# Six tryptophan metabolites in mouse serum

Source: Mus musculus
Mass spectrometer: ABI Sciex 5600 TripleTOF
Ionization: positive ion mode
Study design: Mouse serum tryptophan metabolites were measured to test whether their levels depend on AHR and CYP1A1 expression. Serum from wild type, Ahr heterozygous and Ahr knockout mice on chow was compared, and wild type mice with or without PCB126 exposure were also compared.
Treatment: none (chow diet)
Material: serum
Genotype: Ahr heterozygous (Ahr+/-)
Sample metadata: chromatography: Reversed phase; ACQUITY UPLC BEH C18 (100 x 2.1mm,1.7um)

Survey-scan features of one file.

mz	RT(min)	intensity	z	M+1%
653.173	2.25	8.4e2	1	35
674.153	2.25	6.2e2	-	-
340.048	2.25	3.9e2	-	-
341.045	2.25	1.4e2	-	-
110.008	2.25	9.9e1	-	-
114.092	2.25	8.4e1	-	-
75.043	2.25	6.8e1	-	-
314.084	2.29	3.7e2	-	-
577.140	2.29	3.4e2	-	-
222.429	2.29	2.0e2	-	-
345.562	2.29	1.5e2	-	-
339.576	2.29	1.2e2	-	-
334.039	2.29	1.2e2	-	-
265.022	2.29	6.7e1	-	-
332.071	2.33	6.7e2	-	-
400.129	2.33	4.7e2	-	-
221.092	2.33	3.6e2	-	-
348.543	2.33	2.0e2	-	-
159.065	2.33	1.9e2	-	-
498.099	2.33	1.8e2	-	-
145.049	2.33	1.5e2	-	-
695.074	2.33	1.5e2	-	-
337.581	2.33	1.4e2	-	-
274.095	2.33	1.4e2	-	-
283.564	2.33	1.1e2	-	-
162.112	2.33	1.0e2	-	-
85.028	2.33	9.7e1	-	-
182.964	2.33	8.9e1	-	-
208.944	2.33	8.8e1	-	-
302.528	2.33	8.7e1	-	-
197.960	2.33	6.2e1	-	-
141.958	2.38	6.7e2	-	-
285.083	2.38	5.9e2	-	-
153.041	2.38	4.1e2	-	-
144.100	2.38	5.4e1	-	-
347.536	2.42	2.0e2	-	-
280.997	2.42	1.7e2	-	-
332.957	2.42	1.5e2	-	-
279.095	2.42	1.2e2	-	-
316.985	2.42	1.2e2	-	-
114.970	2.42	1.0e2	-	-
113.107	2.46	1.9e2	-	-
163.076	2.46	1.2e2	-	-
347.068	2.46	1.1e2	-	-
202.951	2.46	1.1e2	-	-
257.149	2.46	1.1e2	-	-
89.939	2.46	1.0e2	-	-
331.954	2.46	8.6e1	-	-
193.919	2.46	6.9e1	-	-
75.026	2.51	6.6e2	-	-
155.081	2.51	5.2e2	-	-
413.267	2.51	1.2e2	-	-
116.052	2.51	1.1e2	-	-
189.960	2.51	9.6e1	-	-
119.086	2.51	8.4e1	-	-
393.295	2.51	5.2e1	-	-
130.085	2.51	4.3e1	-	-
149.019	2.55	3.2e2	-	-
204.980	2.55	3.2e2	-	-
59.049	2.55	1.4e2	-	-
156.083	2.55	1.3e2	-	-
234.019	2.55	1.2e2	-	-
445.118	2.55	1.2e2	-	-
388.995	2.55	1.2e2	-	-
155.001	2.55	9.9e1	-	-
371.101	2.59	1.7e2	-	-
332.096	2.59	1.3e2	-	-
309.203	2.59	1.1e2	-	-
195.912	2.59	1.1e2	-	-
56.942	2.59	5.9e1	-	-
72.937	2.59	5.3e1	-	-
84.959	2.64	6.8e1	-	-
404.175	2.68	1.7e3	-	-
308.088	2.68	1.5e3	-	-
194.117	2.68	5.6e2	-	-
157.083	2.68	5.1e2	-	-
182.081	2.68	1.9e2	-	-
348.179	2.68	1.7e2	-	-
469.106	2.72	2.1e3	1	24
613.159	2.72	1.3e3	1	37
484.118	2.72	1.1e3	1	25
321.082	2.72	9.3e2	1	12
663.137	2.72	9.1e2	1	29
317.138	2.72	7.4e2	-	-
653.174	2.72	5.1e2	-	-
401.616	2.72	4.6e2	-	-
566.123	2.72	4.5e2	1	37
348.041	2.72	4.5e2	-	-
402.115	2.72	4.1e2	-	-
144.065	2.72	3.2e2	-	-
694.068	2.72	2.5e2	-	-
386.113	2.72	2.3e2	-	-
230.139	2.72	2.0e2	-	-
291.070	2.72	1.9e2	-	-
275.568	2.72	1.8e2	-	-
355.073	2.72	1.6e2	-	-
198.075	2.72	1.1e2	-	-
684.159	2.76	6.3e2	-	-
339.078	2.76	6.3e2	-	-
478.109	2.76	5.4e2	-	-
